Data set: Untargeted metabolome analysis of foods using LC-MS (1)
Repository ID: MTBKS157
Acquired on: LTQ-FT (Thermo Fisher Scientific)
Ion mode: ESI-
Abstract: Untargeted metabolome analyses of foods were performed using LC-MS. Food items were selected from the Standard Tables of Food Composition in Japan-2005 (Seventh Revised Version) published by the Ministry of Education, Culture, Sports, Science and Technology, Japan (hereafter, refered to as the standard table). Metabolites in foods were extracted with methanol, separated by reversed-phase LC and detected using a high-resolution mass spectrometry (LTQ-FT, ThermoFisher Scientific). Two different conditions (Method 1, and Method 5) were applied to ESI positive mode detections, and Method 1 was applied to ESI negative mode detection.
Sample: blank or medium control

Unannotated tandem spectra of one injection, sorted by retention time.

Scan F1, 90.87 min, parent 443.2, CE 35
- strong: 387.3 293.1 397.2 425.2 389.2 424.5 353.3
- medium: 398.8 388.2 427.4 355.2 406.3 371.5 401.2

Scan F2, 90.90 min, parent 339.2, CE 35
- strong: 321.3 183.0 323.3
- medium: 295.3 271.5 275.1 184.0 339.2
- weak: 296.4 239.1 311.3

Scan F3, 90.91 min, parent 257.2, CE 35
- strong: 239.2 213.1 211.2
- medium: 221.0 241.2
- weak: 155.1 92.9 151.0 227.0 197.2

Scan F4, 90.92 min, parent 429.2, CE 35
- strong: 411.1 385.5 339.5 394.7 383.2 341.3
- medium: 369.3 399.6 391.9 386.5 325.5 293.1 413.1 195.2

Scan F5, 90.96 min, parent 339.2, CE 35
- strong: 321.3 183.0 323.3
- medium: 184.1 271.3 295.0 169.9
- weak: 322.3 197.1 339.2 303.2 245.3 311.3

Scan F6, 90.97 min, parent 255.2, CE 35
- strong: 239.1 211.2 241.1 213.1
- medium: 221.2 195.0 243.0 169.0 228.9 92.9 173.8 172.7 197.4 237.3

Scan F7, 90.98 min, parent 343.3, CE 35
- strong: 325.3
- medium: 299.2 327.2
- weak: 307.2 311.3 249.3

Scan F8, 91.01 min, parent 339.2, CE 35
- strong: 321.2 183.0 323.3
- medium: 184.0 295.3 197.0 271.1 225.0 275.2 170.2
- weak: 239.1 241.2

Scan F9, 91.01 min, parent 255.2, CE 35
- strong: 211.3 237.1
- weak: 183.2

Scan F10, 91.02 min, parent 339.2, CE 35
- strong: 321.2 183.0 323.3
- medium: 271.3 339.2 295.3 184.0 311.4
- weak: 197.2 275.2 253.2 170.0 225.1 140.9

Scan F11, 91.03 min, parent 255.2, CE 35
- strong: 239.0
- medium: 211.2 213.2 195.3 221.0 197.4 237.3
- weak: 241.1 111.0 229.1 240.0 155.1 215.0 227.3

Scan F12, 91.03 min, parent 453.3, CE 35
- strong: 407.4
- medium: 435.1
- weak: 409.3

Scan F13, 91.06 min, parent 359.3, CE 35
- strong: 341.3
- weak: 342.9

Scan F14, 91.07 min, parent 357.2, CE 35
- strong: 339.4
- medium: 341.3 299.2
- weak: 201.1 263.4 269.2 185.1 323.4 187.3 315.4 271.1 255.4 199.2

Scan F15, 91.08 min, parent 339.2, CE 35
- strong: 321.2 183.0 323.4
- medium: 184.1 339.4 271.2 322.0 169.9 295.3 245.3 239.2
- weak: 275.1 303.3 277.4

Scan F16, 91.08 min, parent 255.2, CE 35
- strong: 211.3 237.1

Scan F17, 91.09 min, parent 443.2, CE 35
- strong: 387.5 293.1 388.5 399.2 424.4 353.0
- medium: 389.4 339.1 397.2 425.6 335.2 184.7 407.3 299.4

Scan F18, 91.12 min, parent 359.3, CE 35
- strong: 341.3
- weak: 343.4

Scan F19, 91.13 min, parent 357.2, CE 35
- strong: 339.3
- medium: 341.4 215.2 323.4 185.1
- weak: 285.1 229.2 297.2

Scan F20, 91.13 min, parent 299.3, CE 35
- strong: 281.2 253.2 255.3 283.2
- medium: 264.0 261.7 254.5 186.0 282.4 263.2 271.2 181.2 284.3 279.3

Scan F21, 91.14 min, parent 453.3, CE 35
- strong: 407.4
- medium: 435.0
- weak: 417.4

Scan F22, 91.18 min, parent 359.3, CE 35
- strong: 341.3

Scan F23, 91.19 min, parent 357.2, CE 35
- strong: 339.2
- medium: 341.3
- weak: 323.2 243.3 215.1 271.3 257.4 299.2 201.2 313.2 255.2 285.2 263.4 315.3

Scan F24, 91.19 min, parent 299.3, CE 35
- strong: 281.2 255.3
- medium: 253.3 283.2 263.2 254.6 267.2 263.9 239.2 185.1 227.2 237.5 143.2 261.8

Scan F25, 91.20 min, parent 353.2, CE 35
- strong: 335.3
- medium: 337.3 259.2 309.5
- weak: 311.2 307.3 317.2 243.0 291.3

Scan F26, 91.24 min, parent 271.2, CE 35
- strong: 253.2 225.3
- medium: 235.3 227.2 197.3 242.9
- weak: 143.2 209.2 255.0

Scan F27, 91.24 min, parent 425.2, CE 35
- strong: 407.2 379.1 353.3 382.1
- medium: 405.1 380.1 335.3 277.4 391.6 367.4 389.1 318.8 368.9 370.8

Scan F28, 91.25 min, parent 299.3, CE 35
- strong: 281.2 255.1 253.3
- medium: 263.2 283.2 237.1 227.3 263.9 225.3 282.2 261.9 239.2 235.4 261.0

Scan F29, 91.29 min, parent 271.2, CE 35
- strong: 253.3 225.3
- medium: 227.1 255.4 235.3 211.0 209.4
- weak: 251.4 92.9 229.1

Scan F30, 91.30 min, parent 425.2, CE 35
- strong: 407.1 381.2 408.0 353.4
- medium: 363.3 367.4 338.0 340.9 376.7 267.1 321.5 331.3 335.4 371.4

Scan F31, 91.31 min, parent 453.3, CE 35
- strong: 407.3
- medium: 435.1
- weak: 417.6 436.2 409.4

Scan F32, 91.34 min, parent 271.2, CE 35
- strong: 253.2 225.3
- medium: 255.2 227.0 235.2
- weak: 241.2 251.2

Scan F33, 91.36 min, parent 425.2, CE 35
- strong: 407.2 381.4 277.4
- medium: 406.6 371.2 419.2 353.1 297.3 313.1 380.8 195.1 405.3 364.9 383.0

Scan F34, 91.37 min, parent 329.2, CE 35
- strong: 311.3
- medium: 293.3 313.3 249.3 267.4 285.1
- weak: 312.2

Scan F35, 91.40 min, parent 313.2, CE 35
- strong: 295.2 253.2 251.3
- medium: 269.2 213.1 297.2 267.2 185.0
- weak: 249.4 293.1 235.4 199.1 197.2

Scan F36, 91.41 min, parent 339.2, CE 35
- strong: 321.3 183.1 323.2
- medium: 295.4 271.2 184.1 197.1 339.4
- weak: 198.1 275.3 170.0 239.2 245.2 322.2

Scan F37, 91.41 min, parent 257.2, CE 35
- strong: 239.1 211.2 241.2 213.1
- medium: 195.2 229.0 199.0 130.2 177.1 163.0 144.2 92.9
- weak: 74.9 125.0

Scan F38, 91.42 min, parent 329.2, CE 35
- strong: 311.3
- medium: 293.2 249.3 313.1
- weak: 235.3 286.3 285.3

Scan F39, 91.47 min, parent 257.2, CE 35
- strong: 239.1 211.2 213.2 195.1
- medium: 241.1 197.5 227.3 169.0 256.9 185.3 184.2
- weak: 229.2

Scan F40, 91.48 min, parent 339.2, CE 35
- strong: 321.3 183.0 323.2
- medium: 184.1 271.4 295.1 311.2 297.3 211.0 196.9
- weak: 170.0 269.2 296.1 339.3

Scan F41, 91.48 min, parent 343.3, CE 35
- strong: 325.3
- medium: 298.9 311.3
- weak: 327.4 297.3 215.2

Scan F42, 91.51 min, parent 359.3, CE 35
- strong: 341.3
- weak: 343.3

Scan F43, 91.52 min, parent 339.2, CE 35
- strong: 321.3 183.1 323.3
- medium: 339.3 271.4 184.0 295.2 311.3 225.0
- weak: 253.3 197.1

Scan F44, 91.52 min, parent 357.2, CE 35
- strong: 339.3
- medium: 341.3 323.4 285.2 271.2 229.2
- weak: 299.3 313.0 173.1 321.1 263.3 310.7

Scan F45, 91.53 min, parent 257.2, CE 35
- strong: 239.1 211.2 241.1
- medium: 213.2 237.3 130.0 240.2 195.2
- weak: 227.2 221.0 141.0 177.0 185.8

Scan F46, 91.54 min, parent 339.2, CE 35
- strong: 321.2 183.0 323.3
- medium: 271.4 197.1 295.1 184.1 339.4
- weak: 198.0 245.2 225.1 311.1

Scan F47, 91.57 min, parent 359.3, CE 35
- strong: 341.3
- weak: 343.3

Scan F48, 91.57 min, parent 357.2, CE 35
- strong: 339.3 341.4
- medium: 315.3 297.3
- weak: 285.2 271.3 229.1 313.2 299.4 323.2 310.6

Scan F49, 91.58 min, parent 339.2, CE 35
- strong: 321.3 183.1 323.2
- medium: 184.0 271.3 295.0 339.4 170.0 197.2
- weak: 277.3 303.3

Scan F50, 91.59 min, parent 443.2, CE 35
- strong: 387.4 425.4 399.4 388.4 353.3 397.3
- medium: 293.1 389.6 381.3 391.1 368.5 424.5 335.4 151.0

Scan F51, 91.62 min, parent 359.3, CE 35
- strong: 341.3
- weak: 343.4

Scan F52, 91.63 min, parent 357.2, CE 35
- strong: 339.3
- medium: 341.3 215.1 297.3 299.3
- weak: 271.3 243.3 257.2 187.2 323.4 313.5 285.3 255.1

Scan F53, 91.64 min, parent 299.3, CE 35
- strong: 281.3 255.1 253.3 263.7
- medium: 282.8 184.9 283.7 262.0 185.8 279.1 215.1 237.4 143.0 271.2

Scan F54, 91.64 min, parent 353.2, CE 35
- strong: 335.3
- medium: 337.2 259.3
- weak: 317.4 285.4

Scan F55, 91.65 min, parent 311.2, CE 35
- strong: 183.0 249.3 293.2
- medium: 183.9 247.3 311.3 267.2 198.0 197.1 239.3
- weak: 226.2 98.8 169.9

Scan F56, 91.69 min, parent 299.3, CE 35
- strong: 281.2 253.2 255.0
- medium: 283.4 237.3 263.7 261.8 256.1 271.3
- weak: 257.2 284.1 184.7 228.2

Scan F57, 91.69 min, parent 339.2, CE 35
- strong: 323.3 297.3 325.3
- medium: 279.3 305.4
- weak: 199.8 309.2 227.2 313.5 324.0 281.5 261.2 298.3 269.1

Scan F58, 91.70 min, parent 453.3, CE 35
- strong: 407.3
- medium: 434.8
- weak: 435.5

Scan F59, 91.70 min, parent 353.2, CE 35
- strong: 335.2
- medium: 337.4 259.3 309.4
- weak: 338.4 295.0 231.3

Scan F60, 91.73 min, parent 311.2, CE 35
- strong: 183.0 293.3 249.3
- medium: 184.1 311.4 197.0 267.1 247.2 170.0
- weak: 198.0 239.3
